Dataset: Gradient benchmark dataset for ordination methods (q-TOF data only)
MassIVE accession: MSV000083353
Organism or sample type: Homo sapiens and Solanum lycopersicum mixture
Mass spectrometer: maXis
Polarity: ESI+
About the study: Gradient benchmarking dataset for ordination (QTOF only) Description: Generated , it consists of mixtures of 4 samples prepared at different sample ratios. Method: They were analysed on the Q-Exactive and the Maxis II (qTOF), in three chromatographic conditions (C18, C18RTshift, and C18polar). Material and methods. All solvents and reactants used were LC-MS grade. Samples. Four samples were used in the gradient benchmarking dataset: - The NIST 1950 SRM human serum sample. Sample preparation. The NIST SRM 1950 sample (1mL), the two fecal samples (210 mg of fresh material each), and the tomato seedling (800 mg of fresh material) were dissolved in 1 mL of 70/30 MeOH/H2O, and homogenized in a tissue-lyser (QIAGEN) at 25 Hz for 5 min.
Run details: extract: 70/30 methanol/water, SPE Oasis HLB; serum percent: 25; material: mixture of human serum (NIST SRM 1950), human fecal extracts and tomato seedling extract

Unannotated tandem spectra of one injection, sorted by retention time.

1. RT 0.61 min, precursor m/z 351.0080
349.1832 999
163.0424 82
280.9315 64
102.0915 59
269.9340 52
225.8288 50
175.0405 49
145.0495 49
247.9458 48

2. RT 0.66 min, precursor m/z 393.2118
393.2114 999
149.0234 67
167.9975 50
297.1140 41
270.9625 40
347.1877 36
215.9021 35
163.0367 34
295.0320 34
311.8622 33

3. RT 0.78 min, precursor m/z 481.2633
481.2635 999
186.9700 47
422.1623 41
139.0078 38
74.9862 37
278.1793 37
285.9122 36

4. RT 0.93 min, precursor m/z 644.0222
602.0233 999
644.0126 577
603.0259 175
333.0627 153
582.0198 142
518.0168 105
639.9771 89
617.9675 76
147.0428 70
604.0211 69

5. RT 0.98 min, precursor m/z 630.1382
303.0502 999
331.1007 700
219.0171 249
377.0193 234
419.0235 176
395.0270 143
201.0035 141
503.0482 137
304.0528 120
325.0329 105

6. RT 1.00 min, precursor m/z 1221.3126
303.0489 999
304.0514 170
465.1022 127
305.0523 35
466.1070 32
611.1553 22

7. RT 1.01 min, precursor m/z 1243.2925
633.1414 999
634.1436 319
303.0490 109
635.1488 57
304.0534 39
331.0975 26

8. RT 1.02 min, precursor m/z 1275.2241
658.0040 999
519.0186 880
659.0040 467
665.0762 348
520.0214 203
633.1349 203
521.0286 121
659.9989 115
503.0175 96
667.0857 93

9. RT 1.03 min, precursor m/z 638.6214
303.0509 999
602.0230 717
622.0278 538
377.0176 256
395.0208 202
392.9927 189
519.0182 176
219.0137 163
304.0581 160
341.0064 145

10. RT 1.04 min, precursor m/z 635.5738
633.1437 999
331.0979 649
622.0290 372
303.0466 316
395.0293 251
377.0169 227
325.0274 146
623.0320 146
324.0222 126
201.0071 98

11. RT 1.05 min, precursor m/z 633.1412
633.1371 999
331.0994 440
622.0315 169
303.0507 142
395.0306 112
377.0108 111
325.0341 91
332.0992 74
324.0232 70
185.0086 60

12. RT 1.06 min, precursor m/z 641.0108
602.0214 999
603.0118 165
540.0061 158
518.0051 117
582.0342 117
562.0086 117
637.9770 114
520.0108 84
455.9866 83
522.0005 80

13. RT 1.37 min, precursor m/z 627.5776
624.0295 999
622.0292 824
625.0343 447
361.0199 388
379.0372 246
287.0503 184
477.9846 170
623.0388 157
201.0068 137
542.0085 114

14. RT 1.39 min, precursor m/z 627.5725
622.0324 999
624.0315 969
625.0391 519
623.0311 283
379.0313 229
287.0586 227
361.0242 201
203.0260 122
415.9822 122
505.0803 116

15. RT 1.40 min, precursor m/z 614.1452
331.1023 999
287.0566 522
308.0328 373
288.0628 197
309.0358 192
161.0139 132
361.0213 101
469.0503 94
379.0331 92
304.0615 90

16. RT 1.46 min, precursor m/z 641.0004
602.0244 999
582.0317 165
603.0237 125
540.0191 112
622.0280 81
393.9584 67
518.0002 63
562.0328 60
517.8875 55
637.9843 49

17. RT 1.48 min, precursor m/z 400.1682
221.1078 999
133.9708 882
115.9610 502
247.9338 265
151.9790 264
222.1109 243
247.1257 181
352.2048 180
311.9452 170
333.9519 138

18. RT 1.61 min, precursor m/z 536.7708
527.7642 999
528.2638 672
414.3368 238
112.0763 215
528.7638 214
415.3351 87
161.1344 83
113.0794 70
456.2087 64
479.1333 63

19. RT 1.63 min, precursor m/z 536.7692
527.7648 999
528.2664 573
414.3360 227
112.0766 224
528.7662 181
415.3394 90
529.2727 56
161.1337 47
145.0513 47
97.0277 38

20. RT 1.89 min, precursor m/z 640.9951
602.0258 999
582.0226 253
538.0113 108
518.0028 105
603.0229 88
542.0129 81
601.9348 73
622.0305 73
637.9761 68
435.9732 59

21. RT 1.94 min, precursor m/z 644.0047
602.0260 999
644.0110 395
603.0293 236
562.0166 131
582.0236 99
637.9843 99
601.9357 79
617.9542 77
538.0173 74
540.0081 72

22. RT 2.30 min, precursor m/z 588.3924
588.3860 999
558.0157 489
570.3859 220
253.1967 207
586.0422 191
571.3774 142
137.1168 90
586.3698 90
157.1029 87
138.1290 81

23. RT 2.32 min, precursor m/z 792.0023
263.1391 999
110.0725 705
310.1431 313
464.2150 279
264.1435 237
155.0806 179
711.9228 153
400.2023 141
311.1401 135
492.2177 131

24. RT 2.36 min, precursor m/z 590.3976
590.4049 999
255.2097 156
572.3922 110
140.1088 92
573.4050 89
157.1028 72
253.1977 61
435.2674 52
147.1185 47
574.3567 44

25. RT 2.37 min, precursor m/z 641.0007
602.0261 999
582.0231 184
201.0577 165
603.0291 157
488.1760 117
323.0848 103
455.9969 100
561.9971 75
599.9599 74
142.9493 68

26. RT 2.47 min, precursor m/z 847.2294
303.0489 999
304.0535 187
97.0271 122
622.0496 41
622.0094 36
305.0574 36
111.0457 35
237.0781 34
224.1028 33
711.4613 28

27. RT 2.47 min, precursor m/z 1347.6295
399.3251 999
255.2108 426
381.3193 416
400.3287 390
295.0998 369
271.2023 337
417.3366 325
413.3024 310
597.3984 250
382.3173 179

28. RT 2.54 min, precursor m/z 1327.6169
415.3223 999
416.3236 333
397.3109 224
577.3817 209
417.3356 189
295.1010 137
547.3632 117
259.0785 108
325.1176 107
579.3894 99

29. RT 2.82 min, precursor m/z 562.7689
416.3521 999
528.7735 447
363.0626 408
529.2754 268
237.0270 251
417.3612 240
161.1326 238
201.0046 233
381.0659 223
255.2081 205

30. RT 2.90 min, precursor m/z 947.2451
639.1334 999
640.1377 396
301.0336 367
207.0658 283
621.1252 229
353.0265 166
485.0806 157
479.0960 131
641.1499 129
486.0832 93

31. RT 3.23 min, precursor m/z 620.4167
540.0062 999
477.9893 395
558.0170 355
475.9936 238
393.9713 213
455.9890 191
413.9771 148
415.9727 142
331.9530 107
541.0098 91

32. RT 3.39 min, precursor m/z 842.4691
842.4659 999
279.0911 49
254.8745 40
453.9907 38
473.8966 38
545.1036 37
365.1489 36
141.0516 35
329.1893 35
221.1408 34

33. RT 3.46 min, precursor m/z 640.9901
602.0236 999
582.0157 153
455.9893 146
603.0284 144
538.0031 84
326.1113 77
177.0583 73
597.9495 73
540.0156 67
323.0959 66

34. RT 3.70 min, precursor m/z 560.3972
560.3956 999
255.2107 214
161.1351 116
542.4011 95
256.2177 80
107.0825 61
189.0440 55
458.3646 55
194.0777 55
127.1089 53

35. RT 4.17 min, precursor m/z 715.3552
715.3474 999
365.1075 120
553.2896 111
554.2913 88
713.3498 85
353.1501 75
416.3583 69
712.8730 66
109.0941 62
488.5287 61

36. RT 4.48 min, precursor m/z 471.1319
414.3374 999
273.2209 979
255.2116 358
385.3114 229
161.1306 222
149.0978 211
396.3261 211
456.3504 127
159.1185 108
129.0686 100

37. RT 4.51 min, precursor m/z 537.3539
156.0762 999
110.0706 362
492.3237 284
528.3443 223
510.3276 158
493.3274 149
337.2496 99
446.3185 97
223.1464 96
229.1557 90

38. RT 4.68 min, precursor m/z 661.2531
619.2429 999
620.2446 509
661.2501 231
559.2217 212
621.2460 189
560.2205 178
587.2183 104
561.2194 77
588.2271 75
622.2419 52

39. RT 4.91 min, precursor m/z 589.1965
589.1996 999
300.9919 486
307.1588 255
289.1459 249
264.9732 172
282.9808 161
558.0189 92
182.9984 77
375.0161 73
357.0120 72

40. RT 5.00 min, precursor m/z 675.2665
633.2555 999
634.2599 365
635.2608 311
675.2671 289
672.3286 145
573.2355 118
574.2469 86
601.2338 69
602.2294 61
633.1825 60

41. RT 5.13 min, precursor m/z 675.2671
675.2667 999
660.2422 178
661.2437 103
555.1846 51
644.2484 44
662.2334 39
643.2441 37
645.2294 33
617.2299 26
573.1917 25

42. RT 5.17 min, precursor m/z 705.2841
646.2749 999
644.0142 916
571.1819 719
648.2437 647
646.2441 642
602.0241 590
308.0983 523
647.2202 518
363.1049 507
622.0297 502

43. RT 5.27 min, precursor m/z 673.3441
673.3382 999
511.2851 182
643.2338 147
657.2642 122
310.1337 87
147.1175 76
349.1660 75
398.2545 75
644.2402 74
259.2012 68

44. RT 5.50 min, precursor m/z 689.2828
689.2794 999
658.2641 283
671.2755 148
657.2559 114
672.2740 100
659.2651 98
660.2626 77
673.2722 50
557.2014 37
497.1785 33

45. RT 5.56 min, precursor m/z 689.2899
689.2808 999
658.2633 173
671.2715 128
659.2652 112
657.2543 105
672.2769 86
660.2708 65
557.2079 43
673.2812 43
540.0020 30

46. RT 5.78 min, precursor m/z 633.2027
333.1512 999
335.2569 250
372.9843 227
334.1512 222
374.9916 202
332.1453 131
363.2523 123
371.9807 121
407.1873 119
273.0044 107

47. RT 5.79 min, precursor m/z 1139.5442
561.2784 999
261.2225 257
562.2803 179
335.2630 113
336.2706 93
107.0860 87
563.2603 87
540.3033 75
209.0101 67
127.0401 67

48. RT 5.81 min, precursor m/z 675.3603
675.3583 999
135.1181 125
353.2710 125
513.3093 119
261.2231 110
617.2291 108
463.1458 88
565.1754 83
282.9778 76
262.9498 75

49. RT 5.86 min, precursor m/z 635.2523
473.1938 999
316.9934 423
298.9850 219
491.2076 172
337.2112 167
635.2456 163
474.1913 156
455.1852 145
172.9552 94
190.9652 89

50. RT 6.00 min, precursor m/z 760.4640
760.4637 999
292.1875 134
293.2003 46
298.1739 39
321.1750 37
540.0016 37
403.9854 36
134.9562 35
398.0904 35
721.9631 35

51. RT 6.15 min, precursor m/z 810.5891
810.5872 999
255.2072 107
188.1499 62
161.1343 59
159.1184 58
256.2158 55
793.5825 55
792.6036 53
310.9641 43
667.4927 40

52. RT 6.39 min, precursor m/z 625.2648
622.0292 999
623.0323 339
540.0061 158
477.9894 66
558.0180 54
625.2629 52
541.0093 49
393.9722 40
475.9936 39
455.9897 32

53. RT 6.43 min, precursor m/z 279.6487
184.0735 999
216.9771 364
124.9984 356
104.1091 308
240.0996 291
190.9644 278
180.9607 255
198.9720 228
172.9506 214
181.0247 213

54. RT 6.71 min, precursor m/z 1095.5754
539.2885 999
239.2368 310
540.2925 263
313.2729 136
541.2880 88
191.0012 70
240.2409 48
209.0134 32
257.2474 30
111.0436 27

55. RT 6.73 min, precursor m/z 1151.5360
595.2472 999
596.2496 300
613.2605 121
597.2451 84
614.2564 51
925.5239 38

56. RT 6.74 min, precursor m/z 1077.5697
539.2880 999
239.2362 266
540.2874 191
313.2738 185
520.3418 162
184.0742 110
541.2891 63
209.0128 52
314.2805 48
111.0439 48

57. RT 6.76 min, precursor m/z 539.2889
537.3027 999
191.0001 104
109.0280 68
239.2388 62
127.0379 46
257.2490 42
313.2691 41
132.9951 36
172.9913 34
109.1011 30

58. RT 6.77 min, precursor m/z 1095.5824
539.2894 999
537.3034 428
239.2387 279
540.2936 250
538.3066 140
313.2755 124
541.2891 81
240.2397 51
191.0004 48
209.0111 29

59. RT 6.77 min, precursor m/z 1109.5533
595.2440 999
313.2730 338
596.2528 225
1109.5509 193
239.2350 169
331.2857 168
597.2521 121
613.2490 114
539.2740 84
598.2370 48

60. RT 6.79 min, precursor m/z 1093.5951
539.2883 999
239.2377 280
537.3016 209
540.2914 191
313.2756 171
191.0012 79
257.2466 48
240.2406 46
538.3064 44
541.2823 39

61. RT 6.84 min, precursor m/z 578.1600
353.2662 999
249.0012 175
230.9937 160
354.2693 139
240.1014 134
184.0731 133
295.1961 106
313.2718 105
313.2047 105
331.2152 97

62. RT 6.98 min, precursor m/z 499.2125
184.0716 999
218.9931 637
317.1777 589
335.1856 502
200.9802 236
318.1784 235
471.1763 186
182.9750 155
437.1971 153
185.0745 149

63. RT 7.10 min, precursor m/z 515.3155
459.2484 999
104.1073 535
313.2733 339
146.9815 196
478.3298 166
184.0721 86
216.9807 58
478.2567 48
198.9680 44
449.1964 43

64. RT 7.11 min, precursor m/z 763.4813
104.1072 999
459.2474 609
518.3212 397
478.3309 165
313.2814 143
184.0750 134
105.1114 96
460.2545 77
519.3259 75
496.3410 55

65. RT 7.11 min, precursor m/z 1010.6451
518.3220 999
459.2482 480
104.1075 471
519.3256 143
460.2486 70
496.3408 59
184.0722 51
520.3132 45
478.3345 33
510.3601 31

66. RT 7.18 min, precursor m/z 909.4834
909.4759 999
681.3487 58
104.1059 41
622.0233 34
184.0665 33
631.2615 28
123.0697 24
581.4075 23
546.3937 22
682.3544 22

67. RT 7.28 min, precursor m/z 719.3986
719.3961 999
491.2614 209
469.2072 105
492.2665 48
307.2267 47
470.2053 25
251.1258 25
285.0978 18
135.1154 17
121.0992 14

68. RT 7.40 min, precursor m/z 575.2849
575.2823 999
455.3315 92
334.2421 78
184.0737 60
572.0305 35
205.0840 33
271.9934 32
505.1159 32
145.0233 31
456.3441 31

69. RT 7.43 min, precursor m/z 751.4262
751.4219 999
491.2617 168
501.2477 88
207.1447 87
314.0468 55
283.1624 55
401.1042 53
323.1478 52
393.0617 51
307.2313 50

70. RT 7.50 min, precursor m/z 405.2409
112.9995 999
169.0265 692
339.2220 127
170.0315 98
237.2136 60
114.0030 58
321.2099 43
248.9401 43
361.2830 41
93.0680 41

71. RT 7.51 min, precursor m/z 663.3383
663.3355 999
622.0308 66
543.3867 52
104.1109 33
163.0744 29
660.0154 29
483.2573 28
602.0157 27
385.1892 26
554.5895 26

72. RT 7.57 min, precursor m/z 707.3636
707.3575 999
622.0339 76
587.4153 68
133.1004 65
266.8873 57
336.2577 57
307.2316 56
93.0685 55
135.1186 55
335.2508 55

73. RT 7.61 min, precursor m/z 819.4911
819.4824 999
491.2623 202
816.6268 144
817.6427 109
640.4455 88
817.4706 82
239.2316 67
169.0995 65
351.2101 56
121.0977 55

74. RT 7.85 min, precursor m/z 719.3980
719.3967 999
717.3837 270
441.1707 166
519.2919 116
491.2633 78
249.1092 49
467.1937 42
520.2976 37
259.2108 35
335.2587 35

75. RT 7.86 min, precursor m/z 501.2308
218.9941 999
337.2067 785
200.9840 402
257.0118 367
182.9693 220
473.1947 213
239.0000 161
164.9571 144
501.2263 141
319.1961 139

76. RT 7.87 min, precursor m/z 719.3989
719.3959 999
717.3835 670
491.2626 248
249.1111 145
441.1764 75
467.1971 60
492.2670 56
519.2861 54
333.2381 40
207.1441 39

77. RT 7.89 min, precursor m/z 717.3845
717.3802 999
491.2638 447
249.1086 131
467.1813 98
622.0370 83
492.2583 73
285.1728 71
233.1898 67
131.0856 64
337.2774 62

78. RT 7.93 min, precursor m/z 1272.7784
1272.7764 999
416.3540 255
401.2907 212
255.2081 137
398.3438 102
816.6589 58
133.0500 52
273.2166 52
295.1124 44
402.2939 43

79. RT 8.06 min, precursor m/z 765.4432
765.4366 999
491.2564 234
297.1622 118
663.3693 96
109.1028 87
492.2640 81
763.4186 74
602.0131 64
249.1211 61
702.1884 59

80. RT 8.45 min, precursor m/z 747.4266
747.4261 999
519.2990 212
469.2121 90
497.3124 70
705.9941 52
520.3055 46
135.1180 39
185.0469 39
293.0494 35
335.2516 35

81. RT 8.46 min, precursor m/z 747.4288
747.4278 999
519.2947 166
469.2021 107
520.3011 48
335.2560 41
336.1613 24
184.0711 21
339.1272 20
276.2054 20
328.2415 20

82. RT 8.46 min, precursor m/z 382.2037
285.1014 999
267.0913 348
249.0814 163
268.1012 153
286.1059 86
317.1802 79
119.0869 76
331.2187 73
98.9790 66
229.0726 65

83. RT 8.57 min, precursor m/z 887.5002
887.4957 999
631.2572 62
104.1021 53
632.2672 51
659.3474 41
335.2672 40
524.3710 39
439.0799 39
268.1706 38
747.4386 36

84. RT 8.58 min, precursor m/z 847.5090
211.1339 999
523.4001 783
313.2745 625
193.1214 266
429.2102 244
845.4883 215
267.1581 212
212.1356 192
524.3930 171
314.2702 126

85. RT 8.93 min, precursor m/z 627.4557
624.0344 999
625.0389 289
542.0148 144
477.9853 93
107.0841 77
479.0021 75
623.9355 72
267.0918 67
395.0426 67
363.1145 66

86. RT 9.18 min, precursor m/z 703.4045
703.4002 999
491.2637 346
453.2139 151
454.2147 143
109.0273 90
120.0571 81
184.0712 78
362.8626 76
307.2310 75
430.2151 75

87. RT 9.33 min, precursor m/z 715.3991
715.4021 999
491.2618 291
466.2232 80
469.2830 78
302.1167 72
465.2268 72
307.2252 69
158.1460 60
189.0950 60
147.1190 58

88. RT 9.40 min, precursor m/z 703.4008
703.3956 999
425.1786 184
519.2927 147
426.1769 92
227.1281 71
267.1634 68
163.1142 61
622.0159 58
207.1035 53
520.3011 47

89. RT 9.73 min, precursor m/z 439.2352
337.2064 999
319.1957 341
338.2097 205
320.1955 141
319.1006 91
355.2161 88
127.0167 81
250.1900 80
436.3396 76
437.3517 72

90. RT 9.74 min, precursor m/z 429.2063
311.2959 999
337.2045 543
312.2992 117
338.2219 80
320.2045 73
319.1935 72
300.8541 68
135.0820 67
85.0293 53
311.1033 51

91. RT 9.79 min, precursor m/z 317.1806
317.1780 999
146.9956 92
128.9856 88
189.0438 72
245.1098 69
217.0734 69
257.1086 67
110.9758 59
193.0368 47
279.1215 47

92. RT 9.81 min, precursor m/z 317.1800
317.1788 999
245.1097 99
297.1354 76
128.9862 60
189.0416 56
146.9959 55
205.0521 46
165.0067 45
209.0853 42
243.0911 40

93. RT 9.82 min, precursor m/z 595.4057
317.1781 999
335.1896 746
318.1828 190
336.1927 111

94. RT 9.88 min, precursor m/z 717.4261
717.4192 999
519.2888 196
439.1942 155
317.1795 89
581.2622 74
335.2609 69
476.7254 65
555.3826 65
177.1290 62
476.0786 62

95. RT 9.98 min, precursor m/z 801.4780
801.4745 999
491.2616 162
551.2868 80
333.2028 66
492.2650 57
552.2812 24
334.2036 17
723.9033 16
233.1848 16
519.2943 15

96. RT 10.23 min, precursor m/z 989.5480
989.5432 999
681.3462 97
291.1891 59
711.3240 57
331.1882 56
539.7509 52
681.2333 52
828.4796 52
929.4360 50
120.0813 49

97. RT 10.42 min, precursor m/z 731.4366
731.4338 999
519.2864 291
453.2034 113
520.2997 78
551.3632 65
622.0190 54
219.1658 50
133.1049 48
159.1121 46
269.1838 45

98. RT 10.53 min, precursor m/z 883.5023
883.5020 999
627.2695 107
659.3663 40
660.3873 26
314.2724 19
721.4711 19
497.3143 18
628.2557 16
195.0998 15
661.3931 14

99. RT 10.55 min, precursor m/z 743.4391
743.4310 999
519.2913 201
465.2058 123
520.2914 63
247.1319 41
466.2133 38
147.1189 28
497.3194 25
131.0822 22
335.2548 21

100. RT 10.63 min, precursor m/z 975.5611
975.5717 999
813.4929 56
697.3476 48
681.3375 42
235.1476 41
973.5938 38
103.0286 38
109.0108 35
207.1101 35
421.0611 32
